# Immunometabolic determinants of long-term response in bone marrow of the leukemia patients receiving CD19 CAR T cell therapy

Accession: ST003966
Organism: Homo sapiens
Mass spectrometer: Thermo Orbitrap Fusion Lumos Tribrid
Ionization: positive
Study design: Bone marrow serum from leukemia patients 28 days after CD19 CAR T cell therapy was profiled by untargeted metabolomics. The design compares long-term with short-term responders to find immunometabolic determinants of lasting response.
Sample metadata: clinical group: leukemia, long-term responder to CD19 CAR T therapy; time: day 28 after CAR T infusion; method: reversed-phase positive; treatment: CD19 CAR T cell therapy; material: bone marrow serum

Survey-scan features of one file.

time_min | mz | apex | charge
10.66 | 752.5256 | 1.5e6 | 3
10.66 | 711.9932 | 1.3e6 | -
10.66 | 759.5301 | 1.3e6 | -
10.66 | 767.5393 | 1.2e6 | -
10.66 | 689.1559 | 1.1e6 | -
10.66 | 772.5836 | 1.0e6 | -
10.66 | 737.8537 | 1.0e6 | 3
10.66 | 716.6980 | 9.7e5 | -
10.66 | 725.1013 | 9.2e5 | -
10.66 | 718.9996 | 8.4e5 | -
10.67 | 787.6020 | 2.8e6 | -
10.67 | 615.4556 | 1.6e6 | 2
10.67 | 703.8312 | 1.4e6 | -
10.67 | 783.0346 | 1.2e6 | -
10.67 | 716.4924 | 9.6e5 | -
10.67 | 680.4676 | 9.4e5 | -
10.67 | 788.5414 | 8.9e5 | -
10.67 | 765.5252 | 8.6e5 | -
10.67 | 761.5472 | 8.4e5 | 2
10.68 | 336.3110 | 2.3e6 | -
10.68 | 737.5112 | 1.6e6 | -
10.68 | 364.3422 | 1.3e6 | -
10.68 | 702.4830 | 1.2e6 | -
10.68 | 773.7866 | 1.1e6 | -
10.68 | 774.0367 | 8.8e5 | -
10.68 | 186.9863 | 8.6e5 | -
10.69 | 319.2845 | 3.4e6 | -
10.69 | 763.5247 | 1.4e6 | -
10.69 | 799.5324 | 1.4e6 | -
10.69 | 297.0827 | 1.4e6 | -
10.69 | 341.2663 | 1.3e6 | -
10.69 | 734.5070 | 1.0e6 | -
10.69 | 705.4844 | 8.8e5 | -
10.69 | 188.9786 | 8.1e5 | -
10.70 | 178.2869 | 4.4e6 | -
10.70 | 335.1517 | 4.0e6 | -
10.70 | 336.1497 | 2.3e6 | -
10.70 | 792.5455 | 1.7e6 | -
10.70 | 642.4542 | 1.1e6 | -
10.70 | 467.3731 | 9.6e5 | -
